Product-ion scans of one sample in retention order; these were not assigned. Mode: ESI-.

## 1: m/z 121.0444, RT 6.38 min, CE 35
77.054 : 1.00
121.044 : 0.26
102.027 : 0.07

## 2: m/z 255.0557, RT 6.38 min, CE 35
173.052 : 1.00
146.070 : 0.13
154.947 : 0.05
106.077 : 0.04

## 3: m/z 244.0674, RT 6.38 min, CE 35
61.988 : 1.00
186.077 : 0.08

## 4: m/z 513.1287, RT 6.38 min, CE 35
369.094 : 1.00
173.052 : 0.67
339.068 : 0.55
121.044 : 0.24
513.126 : 0.04
143.026 : 0.04

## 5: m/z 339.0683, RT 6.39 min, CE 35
173.052 : 1.00
339.068 : 0.93
143.026 : 0.31
146.070 : 0.12
337.056 : 0.04
256.961 : 0.04
270.075 : 0.04
106.078 : 0.04

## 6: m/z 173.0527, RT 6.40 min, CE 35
154.947 : 1.00
173.052 : 0.87
146.070 : 0.34
106.077 : 0.11
104.062 : 0.09
76.970 : 0.08

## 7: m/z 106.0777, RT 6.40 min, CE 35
106.077 : 1.00
59.014 : 0.07
56.914 : 0.02
88.067 : 0.02

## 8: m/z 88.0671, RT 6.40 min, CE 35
86.051 : 1.00
88.067 : 0.52

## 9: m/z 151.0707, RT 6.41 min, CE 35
88.067 : 1.00
106.077 : 0.94
151.071 : 0.38
86.051 : 0.34

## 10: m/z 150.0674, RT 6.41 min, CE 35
87.063 : 1.00
105.074 : 0.94
150.067 : 0.45
85.048 : 0.34
88.067 : 0.25
106.077 : 0.22
61.988 : 0.18
86.051 : 0.07
132.057 : 0.03

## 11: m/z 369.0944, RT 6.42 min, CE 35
173.052 : 1.00
369.094 : 0.56
146.070 : 0.11
154.947 : 0.05
106.077 : 0.04
172.957 : 0.04

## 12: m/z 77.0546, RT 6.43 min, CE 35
59.014 : 1.00
77.054 : 0.36

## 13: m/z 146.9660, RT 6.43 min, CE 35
61.988 : 1.00

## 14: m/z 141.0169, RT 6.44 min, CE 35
59.014 : 1.00
60.017 : 0.95
115.030 : 0.06

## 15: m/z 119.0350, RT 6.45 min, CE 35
59.014 : 1.00

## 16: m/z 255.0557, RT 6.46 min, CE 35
173.052 : 1.00
154.947 : 0.47
172.958 : 0.19
146.070 : 0.12
176.929 : 0.05
106.078 : 0.03

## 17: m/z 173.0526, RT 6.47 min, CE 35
154.947 : 1.00
173.052 : 0.17
76.970 : 0.07
146.070 : 0.06

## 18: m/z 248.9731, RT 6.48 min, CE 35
248.973 : 1.00
61.988 : 0.07
189.026 : 0.06
173.052 : 0.06
151.070 : 0.05
106.077 : 0.03
57.986 : 0.02
78.094 : 0.02
166.926 : 0.02
207.180 : 0.02
75.022 : 0.02
59.014 : 0.01

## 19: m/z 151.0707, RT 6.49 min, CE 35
88.067 : 1.00
106.077 : 0.93
151.071 : 0.35
86.051 : 0.33

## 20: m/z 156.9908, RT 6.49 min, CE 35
59.014 : 1.00

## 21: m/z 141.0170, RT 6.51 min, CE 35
59.014 : 1.00

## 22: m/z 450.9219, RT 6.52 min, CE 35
156.991 : 1.00

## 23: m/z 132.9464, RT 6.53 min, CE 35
59.013 : 1.00
86.051 : 0.07
73.029 : 0.05
88.067 : 0.04

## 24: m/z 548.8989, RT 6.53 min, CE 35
156.990 : 1.00
254.967 : 0.07

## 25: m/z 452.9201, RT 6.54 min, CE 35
156.991 : 1.00
158.989 : 0.30

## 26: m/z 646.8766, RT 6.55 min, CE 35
156.990 : 1.00
352.944 : 0.12
254.967 : 0.09

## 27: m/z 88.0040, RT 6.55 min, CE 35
88.004 : 1.00
86.051 : 0.62

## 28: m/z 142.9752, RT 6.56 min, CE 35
59.013 : 1.00
89.014 : 0.10
116.025 : 0.08
61.018 : 0.04
65.014 : 0.03

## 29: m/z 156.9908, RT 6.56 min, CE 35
59.014 : 1.00
61.018 : 0.06

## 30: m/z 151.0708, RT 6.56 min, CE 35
88.067 : 1.00
106.077 : 0.91
151.070 : 0.34
86.051 : 0.34

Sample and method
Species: Homo sapiens
Instrument: Thermo Orbitrap Fusion Lumos Tribrid
Study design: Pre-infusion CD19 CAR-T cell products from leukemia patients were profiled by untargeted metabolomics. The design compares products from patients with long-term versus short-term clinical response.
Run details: clinical group: leukemia; material: pre-infusion CD19 CAR-T cells; method: HILIC negative mode; sample source: CAR-T cells; outcome: Short term responders
Project: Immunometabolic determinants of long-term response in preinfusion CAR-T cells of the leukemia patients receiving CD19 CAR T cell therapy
